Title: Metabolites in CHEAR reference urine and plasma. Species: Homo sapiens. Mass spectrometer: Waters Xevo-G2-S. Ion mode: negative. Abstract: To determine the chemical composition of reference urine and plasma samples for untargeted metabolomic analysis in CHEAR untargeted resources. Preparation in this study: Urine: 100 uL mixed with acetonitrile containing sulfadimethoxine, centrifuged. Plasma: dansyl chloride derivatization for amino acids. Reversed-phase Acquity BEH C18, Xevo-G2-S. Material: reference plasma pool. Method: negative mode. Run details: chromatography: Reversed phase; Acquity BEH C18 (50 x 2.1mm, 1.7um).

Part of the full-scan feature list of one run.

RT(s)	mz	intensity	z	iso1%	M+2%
108	170.988	1.6e4	-	-	-
108	563.009	1.6e4	-	-	-
108	495.016	1.6e4	-	-	-
108	432.992	1.6e4	-	-	-
108	485.002	1.5e4	-	-	-
108	523.007	1.5e4	-	-	-
109	431.001	1.9e4	-	-	-
109	318.987	1.7e4	-	-	-
109	549.006	1.7e4	-	-	-
110	395.190	1.9e4	-	-	-
111	448.308	2.1e4	-	-	-
114	367.159	6.4e5	1	21	-
114	212.003	2.5e5	1	14	6
114	539.012	1.5e4	-	-	-
115	369.174	3.8e5	1	22	7
115	173.987	2.8e4	-	-	-
116	397.206	8.5e4	1	22	-
116	379.000	1.7e4	-	-	-
116	525.004	1.7e4	-	-	-
116	459.000	1.6e4	-	-	-
116	317.010	1.5e4	-	-	-
117	230.013	7.7e4	-	-	-
117	505.015	1.6e4	-	-	-
118	165.020	2.2e5	-	-	-
118	121.030	1.5e5	-	-	-
118	527.006	1.7e4	-	-	-
119	828.575	2.1e4	-	-	-
119	420.997	1.6e4	-	-	-
120	448.308	3.1e4	-	-	-
120	723.024	1.9e4	-	-	-
120	352.995	1.8e4	-	-	-
120	655.019	1.7e4	-	-	-
120	789.038	1.6e4	-	-	-
120	380.995	1.6e4	-	-	-
120	427.002	1.5e4	-	-	-
121	383.154	1.3e5	1	23	21
121	124.991	7.2e4	-	-	-
121	371.189	5.9e4	-	-	-
121	96.960	5.2e4	-	-	-
121	191.019	4.5e4	-	-	-
121	399.219	2.5e4	-	-	-
121	449.012	2.5e4	-	-	-
121	645.020	2.4e4	-	-	-
121	317.005	2.3e4	-	-	-
121	202.996	2.3e4	-	-	-
121	145.014	2.1e4	-	-	-
121	695.024	1.9e4	-	-	-
121	555.012	1.8e4	-	-	-
121	333.004	1.8e4	-	-	-
121	455.007	1.8e4	-	-	-
121	235.003	1.7e4	-	-	-
121	474.999	1.7e4	-	-	-
121	267.012	1.6e4	-	-	-
121	468.995	1.6e4	-	-	-
121	809.035	1.5e4	-	-	-
122	128.035	2.9e5	-	-	-
122	263.104	6.6e4	-	-	-
122	309.102	6.3e4	-	-	-
122	885.601	4.3e4	-	-	-
122	355.948	3.3e4	-	-	-
122	609.018	2.6e4	-	-	-
122	417.000	2.5e4	-	-	-
122	434.997	2.1e4	-	-	-
122	495.030	2.0e4	-	-	-
122	561.011	2.0e4	-	-	-
122	267.008	1.9e4	-	-	-
122	350.996	1.9e4	-	-	-
122	531.002	1.9e4	-	-	-
122	619.030	1.9e4	-	-	-
122	557.018	1.8e4	-	-	-
122	671.019	1.8e4	-	-	-
122	386.997	1.7e4	-	-	-
122	413.026	1.7e4	-	-	-
122	455.016	1.7e4	-	-	-
122	401.006	1.6e4	-	-	-
122	707.024	1.6e4	-	-	-
122	697.034	1.6e4	-	-	-
122	389.006	1.6e4	-	-	-
122	527.023	1.5e4	-	-	-
123	413.201	1.1e5	1	23	-
123	178.881	7.1e4	-	-	-
123	180.878	4.0e4	-	-	-
123	581.011	2.1e4	-	-	-
123	252.992	2.0e4	-	-	-
123	373.009	1.9e4	-	-	-
123	605.025	1.8e4	-	-	-
123	336.994	1.7e4	-	-	-
123	543.014	1.6e4	-	-	-
123	709.034	1.6e4	-	-	-
123	781.024	1.5e4	-	-	-
124	203.037	4.6e4	-	-	-
124	545.031	1.8e4	-	-	-
124	368.994	1.7e4	-	-	-
124	407.002	1.7e4	-	-	-
124	711.016	1.6e4	-	-	-
125	219.032	7.6e4	-	-	-
125	510.254	3.3e4	-	-	-
125	513.017	2.8e4	-	-	-
125	463.019	2.6e4	-	-	-
125	284.999	2.5e4	-	-	-
